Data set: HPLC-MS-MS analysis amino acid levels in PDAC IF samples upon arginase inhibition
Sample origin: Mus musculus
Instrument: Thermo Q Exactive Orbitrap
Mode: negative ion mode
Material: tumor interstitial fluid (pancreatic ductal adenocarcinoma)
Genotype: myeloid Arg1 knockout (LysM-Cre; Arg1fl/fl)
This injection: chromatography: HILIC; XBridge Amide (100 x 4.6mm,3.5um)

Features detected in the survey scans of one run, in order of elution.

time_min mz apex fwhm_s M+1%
11.79 88.9373 2.2e4 47 -
11.79 334.0476 2.0e4 26 -
11.82 321.1598 1.0e5 24 -
11.82 276.1284 6.1e4 26 -
11.82 318.0739 4.7e4 24 -
11.82 187.1202 2.0e4 12 -
11.82 258.0522 1.8e4 19 -
11.84 209.0303 7.1e4 128 -
11.84 89.0556 6.7e4 25 -
11.84 198.0491 4.9e4 28 -
11.84 258.1177 2.6e4 22 -
11.84 165.0670 2.3e4 81 -
11.84 119.0728 2.0e4 9 -
11.84 277.1942 1.9e4 18 -
11.87 220.0965 5.9e5 31 -
11.87 236.0705 5.4e5 35 -
11.87 312.0588 1.4e5 29 -
11.87 196.0519 1.3e5 26 -
11.87 212.0260 8.6e4 32 -
11.87 315.1502 8.5e4 22 -
11.87 299.1762 7.3e4 21 -
11.87 223.0711 5.9e4 25 -
11.87 139.0996 5.7e4 19 -
11.87 125.9000 4.9e4 25 -
11.87 138.0739 4.9e4 22 -
11.87 238.0684 4.4e4 19 -
11.87 121.0313 3.8e4 15 -
11.87 229.0596 2.7e4 24 -
11.87 174.0702 2.6e4 31 -
11.87 132.0797 2.4e4 25 -
11.87 185.0456 2.1e4 56 -
11.87 178.0862 2.0e4 19 -
11.87 294.0291 1.9e4 15 -
11.87 96.9221 1.7e4 37 -
11.87 192.0667 1.7e4 21 -
11.89 138.0881 3.3e5 18 -
11.89 234.0813 2.4e5 31 -
11.89 138.1529 1.0e5 16 -
11.89 89.0341 6.1e4 19 -
11.89 138.0513 5.6e4 13 -
11.89 214.0233 3.5e4 23 -
11.89 121.0138 3.2e4 53 -
11.89 238.8917 3.1e4 32 -
11.89 137.3408 2.8e4 13 -
11.89 138.8524 2.5e4 13 -
11.89 128.0528 1.9e4 37 -
11.89 124.0015 1.8e4 9 -
11.89 274.0262 1.8e4 31 -
11.91 137.0965 4.7e5 31 -
11.91 140.0976 1.8e5 34 -
11.91 138.1007 1.5e5 26 -
11.91 138.1369 1.4e5 16 -
11.91 89.0473 9.5e4 16 -
11.91 135.0300 9.0e4 7 -
11.91 138.0837 4.4e4 25 -
11.91 137.7592 2.3e4 31 -
11.91 219.0932 2.1e4 15 -
11.91 151.0515 1.8e4 61 -
11.94 74.0249 8.0e5 13 -
11.94 147.0299 4.5e5 147 -
11.94 296.0827 1.1e5 35 -
11.94 302.0998 3.5e4 37 -
11.94 235.0670 2.6e4 26 -
11.94 397.1539 2.0e4 18 -
11.96 138.0991 3.3e5 29 -
11.96 138.0334 9.4e4 9 -
11.96 137.9222 5.9e4 16 -
11.96 133.0192 4.0e4 12 -
11.96 119.0394 2.3e4 34 -
11.96 151.0263 2.3e4 43 -
11.96 149.0457 1.9e4 21 -
11.99 138.1026 7.8e4 12 -
11.99 124.9993 4.6e4 46 -
11.99 138.1074 4.3e4 22 -
11.99 63.9925 2.4e4 64 -
11.99 136.0932 2.2e4 22 -
11.99 155.0085 1.9e4 66 -
12.01 138.0979 3.0e5 18 -
12.01 138.0491 1.4e5 9 -
12.01 89.0017 9.5e4 21 -
12.01 138.0351 9.1e4 28 -
12.01 138.0757 9.1e4 23 -
12.01 165.0405 8.6e4 134 -
12.01 89.0151 6.2e4 19 -
12.01 163.0248 4.7e4 56 -
12.01 89.0371 4.7e4 30 -
12.01 354.1062 3.9e4 22 -
12.01 213.0857 2.9e4 26 -
12.01 139.0976 2.7e4 31 -
12.01 120.0127 1.7e4 26 -
12.04 101.0243 9.5e5 35 -
12.04 195.0511 7.9e5 59 -
12.04 138.0885 3.2e5 18 -
12.04 189.1245 1.4e5 23 -
12.04 138.1386 1.1e5 7 -
12.04 138.2638 7.8e4 23 -
12.04 141.0110 5.7e4 12 -
12.04 89.1129 5.4e4 50 -
12.04 307.1514 3.3e4 13 -
12.04 136.1014 2.7e4 124 -
12.04 136.0870 2.4e4 23 -
12.04 227.9998 1.8e4 10 -
12.06 61.0203 3.8e4 15 -
12.06 285.2708 2.8e4 86 -
12.06 157.0618 2.0e4 12 -
12.06 138.4297 1.9e4 13 -
12.06 187.0614 1.8e4 22 -
12.08 138.1540 7.1e4 13 -
12.08 138.1129 6.3e4 18 -
12.08 131.0462 1.8e4 22 -
12.11 138.1054 4.5e4 9 -
12.13 74.0249 8.1e5 22 -
12.13 265.1157 4.8e4 38 -
12.13 152.1154 4.6e4 24 -
12.13 137.9755 2.3e4 29 -
12.13 140.9857 2.2e4 22 -
12.13 145.0343 2.0e4 22 -
12.13 124.0075 1.7e4 10 -
12.16 87.0091 4.0e5 158 -
12.16 152.1092 1.6e5 34 -
12.16 182.1093 9.8e4 34 -
12.16 281.0897 5.1e4 35 -
12.16 125.9000 4.6e4 40 -
12.16 241.0861 4.4e4 32 -
12.16 255.1076 4.2e4 31 -
12.16 306.1811 2.0e4 9 -
12.16 145.1187 1.9e4 18 -
12.16 124.0196 1.8e4 24 -
12.16 124.0015 1.7e4 37 -
12.18 209.0811 3.2e4 32 -
12.18 221.0864 2.0e4 25 -
12.18 243.0987 1.9e4 9 -
12.18 159.0858 1.9e4 41 -
12.18 311.1689 1.7e4 28 -
12.21 257.0452 2.2e4 34 -
12.23 174.1077 1.0e5 32 -
12.23 271.0814 4.3e4 32 -
12.23 219.0891 4.2e4 31 -
12.23 235.1153 3.7e4 31 -
12.23 203.0567 3.7e4 35 -
12.23 251.0895 3.4e4 31 -
12.23 186.0772 3.2e4 38 -
12.23 241.0712 2.8e4 37 -
12.23 153.1061 2.3e4 24 -
12.23 231.0630 2.1e4 25 -
12.23 198.9756 2.0e4 46 -
12.23 183.1042 2.0e4 18 -
12.26 159.1139 2.7e5 28 11
12.26 227.1014 9.6e4 34 -
12.26 243.0753 9.5e4 35 -
12.26 145.0928 6.3e4 18 -
12.26 146.0956 5.5e4 32 -
12.26 89.0437 5.1e4 7 -
12.26 133.0103 3.7e4 18 -
12.26 182.1157 2.7e4 33 -
12.26 123.0272 2.1e4 29 -
12.26 173.0965 2.0e4 16 -
12.26 247.1663 1.9e4 19 -
12.28 89.0024 9.2e4 12 -
12.28 145.1044 6.1e4 13 -
12.28 100.9687 2.3e4 85 -
12.28 249.1003 2.1e4 24 -
12.28 88.9885 1.9e4 31 -
12.28 304.2363 1.7e4 46 -
12.30 319.0638 2.9e4 32 -
12.30 148.0334 2.7e4 126 -
12.30 145.1066 2.5e4 10 -
12.30 126.0198 2.4e4 19 -
12.30 144.0302 2.0e4 21 -
12.30 294.0288 1.9e4 9 -
12.33 89.0437 6.3e4 10 -
12.33 85.0082 2.9e4 115 -
12.33 127.9990 1.8e4 45 -
12.36 89.0221 2.1e5 35 -
12.36 174.0409 1.9e4 37 -
12.38 141.0112 5.3e4 21 -
12.38 121.0313 3.3e4 21 -
12.40 61.0202 3.1e4 7 -
12.40 303.0876 2.2e4 27 -
12.43 141.0228 5.9e4 133 -
12.43 130.0924 3.0e4 15 -
12.43 116.0760 1.9e4 22 -
12.45 108.0294 2.0e4 40 -
12.48 101.0243 8.6e5 9 -
12.50 74.0249 7.7e5 6 -
12.50 176.9361 1.8e4 22 -
12.53 119.0171 6.7e5 7 -
12.53 140.9863 2.7e4 25 -
12.55 89.0152 6.4e4 22 -
12.55 130.0920 2.5e4 53 -
12.55 226.0123 2.2e4 95 -
12.55 150.0021 1.9e4 18 -
12.58 141.0114 5.9e4 42 -
12.58 76.9702 2.2e4 87 -
12.58 138.1133 1.7e4 14 -
12.60 74.0249 7.7e5 9 -
12.60 115.0513 1.9e4 27 -
12.63 203.0231 2.2e4 39 -
12.68 125.9003 6.2e4 57 -
12.68 141.0245 2.4e4 28 -
12.68 170.9023 2.3e4 78 -
12.70 119.0171 6.5e5 15 -
12.70 89.0373 4.0e4 21 -
12.70 60.0198 2.9e4 9 -
12.70 393.2779 1.9e4 46 -
12.73 323.1463 2.3e4 27 -
12.78 98.9718 6.3e5 9 -
12.78 296.9375 1.9e4 41 -
12.81 140.9861 2.5e4 12 -
12.83 74.0249 7.1e5 18 -
12.83 88.9945 6.2e4 17 -
12.83 227.9997 3.3e4 97 -
12.83 236.9160 2.9e4 41 -
12.83 121.0139 2.3e4 21 -
12.83 269.2486 2.0e4 134 -
12.86 101.0243 8.4e5 10 -
12.86 96.9221 2.0e4 35 -
12.86 173.1184 1.7e4 26 -
12.88 121.9440 2.6e4 74 -
12.88 140.9716 2.4e4 117 -
12.88 239.0326 1.7e4 37 -
12.88 202.0266 1.7e4 15 -
12.91 103.0400 4.5e5 27 -
12.91 178.9451 7.3e4 67 -
12.93 130.0923 2.6e4 69 -
12.93 238.9117 2.1e4 54 -
12.96 141.0249 2.4e4 32 -
12.96 290.9044 2.3e4 64 -
12.96 236.0049 1.8e4 58 -
12.98 89.0012 6.8e4 15 -
12.98 177.9490 1.8e4 54 -
13.03 142.9987 9.3e4 9 -
13.06 119.0305 2.9e4 44 -
13.06 106.0410 1.8e4 45 -
13.08 121.0313 5.1e4 23 -
13.08 130.0824 2.8e4 168 -
13.08 116.0675 1.7e4 75 -
13.11 127.0013 1.4e5 8 -
13.11 176.9494 1.3e5 74 -
13.11 312.8982 1.9e4 32 -
13.13 101.0243 8.6e5 11 -
13.13 74.0249 6.7e5 9 -
13.13 254.0154 3.5e4 102 -
13.13 294.9417 2.4e4 65 -
13.13 200.9858 2.2e4 85 -
13.13 173.1296 2.1e4 30 -
13.16 119.0171 7.0e5 26 -
13.16 89.0014 8.6e4 15 -
13.16 89.4171 3.3e4 17 -
13.16 88.6344 3.1e4 15 -
13.16 140.9863 2.7e4 21 -
13.16 135.0316 1.8e4 18 -
13.16 272.8834 1.8e4 17 -
13.18 88.9935 1.1e5 24 -
13.23 88.6349 2.8e4 12 -
13.26 101.0243 9.5e5 15 -
13.26 92.0346 1.4e5 154 -
13.26 89.0472 1.1e5 20 -
13.26 89.0554 1.1e5 13 -
13.26 155.0084 2.0e4 68 -
13.28 74.0249 6.7e5 30 -
13.28 89.0373 4.0e4 12 -
13.28 140.9863 3.0e4 18 -
13.28 121.0137 2.5e4 84 -
13.28 141.0254 2.0e4 23 -
13.34 89.0564 8.5e4 14 -
13.36 89.0437 4.7e4 17 -
13.36 155.0083 1.7e4 20 -
13.41 75.0089 3.9e5 188 -
13.41 92.0346 1.3e5 8 -
13.41 89.0479 9.9e4 11 -
13.41 141.0116 5.5e4 61 -
13.41 119.0306 3.1e4 38 -
13.44 88.9938 1.0e5 12 -
13.44 89.0341 7.7e4 21 -
13.44 142.9986 7.2e4 23 -
13.44 89.0370 4.6e4 17 -
13.44 203.0231 2.0e4 89 -
13.46 89.0150 7.0e4 40 -
13.46 60.0199 3.0e4 23 -
13.51 156.9858 2.7e4 15 -
13.51 135.0311 2.6e4 21 -
13.51 175.9533 1.8e4 70 -
13.54 89.0018 1.1e5 26 -
13.54 135.0301 3.2e4 26 -
13.56 101.0243 9.1e5 34 -
13.56 103.0400 5.6e5 38 -
13.56 268.7789 6.1e4 45 -
13.56 136.1015 1.7e4 52 -
13.59 156.9855 2.7e4 12 -
13.59 108.0432 1.7e4 67 -
13.61 141.0243 2.3e4 6 -
13.61 260.9524 1.8e4 34 -
13.64 234.9205 4.6e4 73 -
13.64 332.9515 2.2e4 34 -
13.64 154.9285 1.7e4 20 -
13.67 88.9941 9.4e4 17 -
13.67 270.7785 6.1e4 45 -
13.67 89.0350 5.1e4 18 -
13.67 89.1129 5.1e4 21 -
13.67 272.7757 2.2e4 46 -
13.67 310.9020 1.9e4 28 -
13.67 312.8981 1.7e4 27 -
13.69 119.0171 6.4e5 20 -
13.69 92.0346 1.5e5 23 -
13.69 121.0126 2.5e4 44 -
13.72 114.0561 7.6e5 32 -
13.72 89.0220 2.5e5 26 -
13.72 78.9192 2.8e4 70 -
13.72 238.9116 1.7e4 17 -
13.74 89.0157 6.0e4 20 -
13.74 89.0437 4.7e4 23 -
13.77 320.0478 5.0e4 58 -
13.77 130.0924 2.3e4 43 -
13.77 355.9783 2.1e4 54 -
13.80 89.0340 7.1e4 9 -
13.80 89.0145 6.0e4 14 -
13.80 114.9363 4.6e4 60 -
13.80 258.9568 1.8e4 79 -
13.82 89.0552 9.8e4 29 -
13.82 140.9727 1.8e4 14 -
13.82 304.2364 1.7e4 67 -
13.82 320.9971 1.7e4 27 -
13.82 158.0459 1.7e4 31 -
13.85 119.0171 6.6e5 20 -
13.85 103.0400 5.7e5 25 -
13.85 75.0089 4.3e5 26 -
13.85 124.0404 4.0e5 173 -
13.85 156.0304 2.0e4 23 -
13.85 130.0603 1.9e4 32 -
13.85 185.1184 1.8e4 104 -
13.87 89.0026 8.2e4 14 -
13.87 89.0367 5.0e4 32 -
13.87 371.0064 1.9e4 63 -
13.92 279.9967 1.7e4 35 -
13.95 75.0089 4.3e5 6 -
13.95 130.0599 2.0e4 28 -
13.97 142.9985 5.2e4 6 -
13.97 189.0770 2.3e4 26 -
13.97 277.1810 1.9e4 90 -
14.00 89.0342 7.0e4 9 -
14.03 101.0243 8.5e5 6 -
14.03 244.9611 1.7e4 29 -
14.05 185.0457 1.9e4 37 -
14.08 89.0343 4.7e4 9 -
14.08 61.0202 3.6e4 11 -
14.08 88.8514 1.7e4 23 -
14.10 121.0299 8.3e5 8 -
14.10 89.0155 6.3e4 11 -
14.10 141.0114 4.7e4 29 -
14.13 89.0437 3.8e4 9 -
14.15 60.0198 2.9e4 11 -
14.18 130.0510 1.8e5 52 -
14.18 89.0475 1.1e5 15 -
14.18 125.9002 5.9e4 61 -
14.20 101.0243 9.1e5 9 -
14.20 294.9418 1.8e4 29 -
14.23 74.0249 5.0e5 9 -
14.23 124.0404 4.1e5 18 -
14.23 125.0000 1.7e4 73 -
14.25 87.0092 6.7e5 14 -
14.25 119.0171 5.5e5 5 -
14.28 89.0367 5.9e4 18 -
14.28 108.0294 1.8e4 99 -
14.30 75.0089 5.0e5 21 -
14.30 92.0346 1.8e5 32 -
14.33 398.0322 1.9e4 44 -
14.33 279.9967 1.9e4 18 -
14.36 268.7789 6.9e4 23 -
14.36 119.0308 3.6e4 73 -
14.38 320.0477 5.7e4 20 -
14.41 124.0404 4.5e5 20 -
14.41 270.7785 7.5e4 21 -
14.41 114.9363 6.0e4 15 -
14.41 156.9857 2.5e4 43 -
14.41 272.7756 2.2e4 20 -
14.43 142.9986 5.1e4 26 -
14.43 276.9317 2.5e4 21 -
14.43 78.9192 2.3e4 20 -
14.43 362.7146 1.9e4 8 -
14.43 89.1988 1.7e4 9 -
14.46 89.0143 7.6e4 14 -
14.46 117.9287 1.9e4 14 -
14.46 89.0065 1.7e4 45 -
14.48 89.0014 1.1e5 12 -
14.48 146.9660 7.4e4 17 -
14.48 210.9830 3.2e4 21 -
14.48 130.0924 2.3e4 12 -
14.48 174.9622 1.8e4 35 -
14.48 332.9518 1.7e4 21 -
14.51 119.0171 6.9e5 20 -
14.51 142.9987 5.4e4 6 -
14.51 294.0286 2.0e4 18 -
14.53 175.0249 1.3e5 6 -
14.53 215.0328 1.2e5 6 -
14.53 60.0199 3.1e4 27 -
14.53 135.0302 3.0e4 49 -
14.53 366.8865 1.7e4 18 -
14.59 87.0203 1.9e4 107 -
14.61 119.0171 5.9e5 17 -
14.64 141.0122 3.8e4 21 -
14.66 92.0346 1.7e5 8 -
14.66 114.9363 3.9e4 9 -
14.69 75.0089 5.0e5 11 -
14.71 90.0307 1.8e4 26 -
14.74 88.9631 1.8e4 66 -
14.76 89.0021 1.1e5 23 -
14.79 219.0074 2.0e4 26 -
14.86 75.0089 5.2e5 17 -
14.89 114.9363 4.5e4 15 -
14.89 156.9857 2.2e4 12 -
14.94 89.0296 6.3e4 6 -
